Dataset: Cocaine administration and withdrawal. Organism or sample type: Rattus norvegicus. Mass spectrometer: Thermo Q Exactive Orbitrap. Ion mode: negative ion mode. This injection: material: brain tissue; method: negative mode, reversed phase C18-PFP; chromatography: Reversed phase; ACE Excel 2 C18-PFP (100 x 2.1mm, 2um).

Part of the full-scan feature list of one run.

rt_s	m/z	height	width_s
314	249.2	1.4e7	2
314	498.8	4.2e5	1
314	281.3	2.7e5	5
314	273.2	8.7e4	2
314	474.6	7.7e4	2
314	237.2	6.8e4	4
314	426.7	1.2e5	2
314	591.2	5.4e4	3
314	464.0	4.9e4	2
315	213.1	1.3e7	2
315	299.2	1.8e6	2
315	427.0	1.5e5	4
315	439.0	5.1e4	2
315	426.2	4.3e4	3
315	398.3	4.2e4	6
316	399.0	1.3e5	2
316	939.5	6.3e4	2
316	233.2	4.7e4	2
316	275.2	2.7e6	2
316	263.2	6.1e4	2
316	394.9	5.9e4	2
317	251.2	3.6e6	2
317	311.2	6.9e5	2
317	816.1	4.8e4	8
317	287.2	4.2e4	2
317	239.3	1.2e6	2
317	291.3	6.5e4	2
317	542.3	5.1e4	1
317	928.5	4.2e4	1
318	617.3	6.6e5	2
318	518.2	5.9e4	3
318	254.4	2.5e6	1
318	593.3	6.6e5	1
318	353.2	4.2e4	2
318	494.3	7.0e4	2
319	227.2	1.1e7	2
319	529.2	5.8e4	3
319	301.2	2.9e7	2
319	277.3	1.8e7	2
319	569.3	4.1e5	2
319	660.4	2.0e5	2
319	504.2	7.9e4	2
319	939.1	7.3e4	6
319	384.9	6.7e4	1
319	295.4	5.1e4	2
319	554.7	6.6e5	2
319	265.2	2.0e5	2
319	859.6	6.1e4	5
319	875.0	6.0e4	2
319	323.1	4.9e4	3
319	636.2	4.6e4	4
320	530.8	1.1e6	2
320	325.2	8.3e5	2
320	529.9	1.8e5	2
320	585.1	6.0e4	3
320	253.2	9.5e7	2
320	506.9	1.6e7	2
320	509.0	6.0e5	2
320	324.5	3.2e5	2
320	505.0	2.6e5	2
320	299.0	2.3e5	2
320	293.3	1.0e5	2
320	351.0	9.1e4	2
320	763.3	6.2e4	3
320	365.5	5.8e4	3
320	337.1	5.6e4	3
320	656.6	5.1e4	3
320	599.3	5.1e4	2
321	506.2	1.6e6	2
321	494.2	1.4e5	2
321	939.4	8.2e4	4
321	619.3	1.2e6	2
321	520.3	1.9e5	2
321	496.0	1.7e5	2
321	241.3	4.0e6	3
321	595.3	1.7e6	1
321	617.2	5.4e4	1
321	271.3	4.8e4	1
322	315.2	6.3e4	2
322	327.2	3.6e6	2
322	519.9	5.7e4	2
322	654.5	5.4e4	2
322	687.7	4.9e4	2
322	387.1	4.3e4	2
322	303.2	2.9e7	2
322	606.7	1.0e6	2
322	481.3	8.2e5	2
322	581.9	7.1e5	1
322	630.6	3.0e5	2
322	629.7	1.5e5	2
322	662.6	1.4e5	2
322	520.7	1.3e5	2
322	386.8	1.1e5	3
322	532.9	1.1e5	2
322	784.7	8.7e4	3
322	633.0	6.7e4	2
322	904.3	6.4e4	3
323	279.3	5.7e7	2
323	558.9	5.5e6	2
323	582.8	2.5e6	2
323	339.3	5.4e5	2
323	634.7	1.0e5	3
323	759.7	7.1e4	2
323	311.2	6.7e4	2
323	521.2	6.4e4	3
323	878.4	5.8e4	3
323	585.6	5.1e4	3
323	580.4	4.7e4	3
323	410.6	4.6e4	3
323	952.3	4.6e4	3
323	940.3	4.2e4	7
323	557.9	4.2e5	2
323	857.5	2.0e5	7
323	638.4	1.3e5	1
323	841.1	5.7e4	2
323	570.1	4.8e4	2
323	377.0	4.7e4	2
323	593.2	4.7e4	2
323	674.7	4.2e4	5
324	546.5	1.8e5	3
324	291.3	1.1e5	2
324	571.2	5.6e4	3
324	889.4	4.2e4	3
324	267.2	7.1e6	1
324	546.8	2.9e5	2
324	609.8	9.2e4	1
324	534.8	8.1e4	1
324	329.3	1.4e7	1
324	658.7	3.0e5	1
324	351.3	2.0e5	2
324	221.2	1.1e5	2
324	413.1	5.4e4	2
325	286.5	1.0e5	2
325	855.4	7.8e4	6
325	381.3	7.1e4	3
325	522.2	6.2e5	2
325	585.2	1.4e5	2
325	854.0	5.1e4	3
325	924.1	4.7e4	2
325	544.4	4.7e4	2
325	389.2	4.6e4	2
325	876.9	4.6e4	3
326	305.3	8.7e6	2
326	510.2	2.4e6	2
326	560.9	8.3e5	2
326	509.2	2.4e5	3
326	597.2	2.0e5	3
326	610.7	7.8e4	2
326	872.6	5.5e4	3
326	873.8	5.3e4	1
326	255.3	8.4e7	2
326	510.9	1.6e7	2
326	560.1	5.2e5	3
326	300.9	2.4e5	2
326	445.4	1.8e5	3
326	534.6	1.2e5	2
326	606.8	1.1e5	1
326	317.3	4.4e4	5
326	875.4	4.3e4	4
326	367.4	7.5e4	2
326	717.7	4.5e4	2
327	536.8	1.3e6	2
327	293.2	1.8e5	2
327	877.4	6.4e4	3
327	473.3	1.8e6	2
327	267.2	2.6e5	2
327	586.9	2.6e5	3
327	535.8	1.3e5	3
327	603.5	5.7e4	3
328	281.3	1.1e8	2
328	326.9	4.3e5	2
328	613.0	4.1e5	2
328	498.4	3.6e5	2
328	585.4	2.5e5	2
328	365.1	1.1e5	2
328	450.2	8.1e4	2
328	184.1	7.7e4	3
328	896.9	5.8e4	2
328	686.0	5.3e4	2
328	609.8	4.6e4	2
328	241.4	4.4e4	3
328	562.9	2.2e7	2
328	561.7	1.2e6	2
328	549.0	7.6e4	3
328	379.0	7.0e4	2
328	393.6	6.7e4	2
328	651.1	6.4e4	3
328	314.1	6.1e4	3
328	980.4	6.0e4	4
328	403.4	5.5e4	3
328	890.4	5.4e4	6
328	895.7	4.3e4	3
328	562.3	4.8e6	3
328	640.4	1.9e5	2
328	552.2	1.3e5	2
328	760.6	1.0e5	4
328	729.3	9.0e4	3
328	789.5	7.6e4	3
328	335.2	5.3e4	1
328	719.7	4.8e4	3
328	628.3	4.6e4	4
329	551.1	2.0e5	2
329	269.3	5.1e6	4
329	331.3	3.4e6	2
329	816.1	5.1e4	2
330	248.2	1.6e5	2
330	302.5	7.4e4	2
330	831.5	1.8e5	8
330	205.1	8.9e5	2
330	833.6	3.4e5	6
330	450.3	2.4e5	2
331	271.3	1.0e5	3
331	319.4	1.0e5	2
331	307.3	9.8e5	2
331	855.1	1.2e5	9
331	877.5	7.8e4	3
331	476.3	7.6e4	2
332	923.7	5.6e4	8
332	645.6	2.0e5	5
332	357.4	8.8e4	2
333	854.1	2.2e5	6
333	816.3	4.9e4	6
333	295.3	9.5e5	3
333	840.1	3.3e5	12
333	500.3	3.2e5	2
334	876.9	5.3e4	4
334	476.3	6.1e5	1
334	345.3	3.0e5	45
334	873.6	4.9e4	4
334	789.7	4.4e4	3
335	318.5	2.3e7	2
335	317.6	5.5e6	2
335	316.6	9.0e5	2
335	637.4	8.1e5	2
335	636.5	4.2e5	2
335	853.3	7.4e4	4
335	856.1	6.9e4	5
335	634.8	6.5e4	2
335	763.2	5.5e4	9
335	635.7	2.0e5	3
335	364.1	1.3e5	2
335	806.9	4.6e4	3
336	602.1	3.5e5	2
336	346.4	9.5e4	45
336	615.1	1.1e5	2
336	395.7	5.1e4	3
336	717.6	4.6e4	4
336	283.3	3.8e7	2
336	566.9	2.5e6	2
336	565.7	2.4e5	2
336	329.1	1.3e5	2
336	381.0	4.8e4	2
336	729.2	4.4e4	2
337	904.3	4.3e4	5
338	591.9	4.8e4	2
338	806.1	8.2e4	11
338	883.5	6.1e4	6
339	309.3	7.7e5	2
339	855.5	1.1e5	2
339	363.2	7.5e4	2
339	275.2	5.3e4	2
339	865.5	5.3e4	5
339	478.3	1.7e5	2
340	568.0	6.2e4	2
340	554.1	5.4e4	3
341	452.3	6.7e4	2
341	722.5	3.0e5	12
341	796.2	1.1e5	8
341	835.6	7.2e4	8
341	807.1	5.9e4	5
342	336.4	4.7e4	5
343	831.5	1.2e5	13
344	478.4	1.1e6	2
344	297.3	2.3e5	2
344	880.0	1.9e5	13
344	957.2	4.9e4	2
344	604.1	6.5e4	3
344	695.4	5.0e4	2
344	561.6	4.2e4	3
344	618.1	7.3e4	2
345	868.2	4.3e4	14
345	859.5	1.1e5	6
345	594.1	8.8e4	2
346	580.1	9.4e4	2
346	389.2	4.0e5	2
346	283.3	2.9e5	2
346	301.2	1.8e5	2
346	315.2	6.3e4	3
346	406.9	5.8e4	3
346	949.9	5.5e4	2
346	418.7	5.4e4	2
346	375.2	5.3e4	2
346	879.3	4.7e4	4
347	866.2	2.3e5	16
347	316.2	5.0e4	4
347	407.0	4.9e4	2
347	314.2	8.1e4	5
347	806.0	4.7e4	8
348	949.6	4.6e4	2
349	277.2	5.0e5	2
349	365.2	1.7e5	2
349	259.2	1.1e5	2
349	291.2	4.4e4	2
349	394.7	1.4e5	3
349	350.9	1.3e5	3
350	865.5	4.2e4	3
351	828.2	4.2e4	11
352	816.2	1.4e5	11
352	830.1	1.0e5	12
352	874.6	5.3e4	25
352	311.3	1.0e6	3
352	631.5	1.2e5	5
352	776.7	5.4e4	7
353	786.4	1.2e5	7
353	253.3	4.1e5	3
353	370.8	1.2e5	2
353	326.9	1.1e5	3
353	863.7	5.7e4	3
354	863.2	6.6e4	5
355	415.2	7.1e4	3
355	570.0	4.2e4	2
356	279.3	1.0e5	3
356	480.4	3.4e5	3
357	762.7	5.4e4	3
357	367.4	4.9e4	4
357	629.6	7.8e4	4
357	420.7	1.4e5	2
357	317.3	6.2e4	2
357	420.0	5.4e4	2
358	391.2	4.9e5	2
358	303.3	4.6e5	2
358	285.2	4.1e5	2
358	377.0	1.9e5	2
358	409.0	1.0e5	2
359	395.4	9.8e4	5
359	979.2	8.6e4	6
359	965.2	7.0e4	3
359	876.7	6.1e4	6
359	582.1	1.1e5	2
359	355.3	5.5e4	3
360	596.0	1.4e5	2
360	979.8	6.0e4	4
360	279.3	7.9e5	3
360	396.7	2.3e5	3
360	352.9	2.0e5	3
360	352.3	5.0e4	2
361	847.0	5.8e4	10
361	658.7	5.0e4	12
361	782.2	9.5e4	7
361	846.5	5.9e4	5
361	657.6	4.2e4	9
362	855.5	8.5e4	3
362	698.5	4.3e4	12
363	842.2	2.5e5	17
363	807.5	1.4e5	5
363	785.0	9.1e4	7
364	417.3	1.4e5	3
364	329.3	5.2e4	3
364	857.1	1.2e5	12
364	446.5	6.7e4	20
364	403.4	5.4e4	11
365	843.2	1.2e5	17
365	674.7	5.5e4	28
365	537.6	5.5e4	10
365	847.3	4.4e4	4
366	856.1	2.4e5	12
366	445.4	1.7e5	35
366	648.7	6.4e4	22
367	536.5	1.6e5	10
367	617.6	6.9e4	12
367	759.6	6.4e4	13
367	737.4	4.2e4	11
367	778.1	5.6e5	13
368	409.4	1.5e5	4
368	873.6	4.6e4	15
368	925.1	4.5e4	5
368	777.1	1.4e6	13
369	717.6	5.5e4	14
369	831.8	5.4e4	3
369	747.5	5.2e4	14
369	616.6	1.8e5	12
369	305.3	6.3e4	3
369	846.2	5.7e4	4
369	925.6	4.7e4	7
370	561.6	8.1e4	5
370	831.2	4.9e4	4
370	763.2	1.7e6	13
371	776.4	2.7e5	3
372	749.5	5.1e4	9
372	765.3	1.8e5	13
373	784.4	6.6e4	6
373	847.8	4.4e4	9
373	821.6	1.1e5	5
374	748.5	1.1e5	8
374	766.3	5.5e4	11
374	833.6	4.4e4	6
374	846.9	1.4e5	6
374	785.1	1.3e5	7
375	868.8	9.0e4	3
375	974.8	4.2e4	2
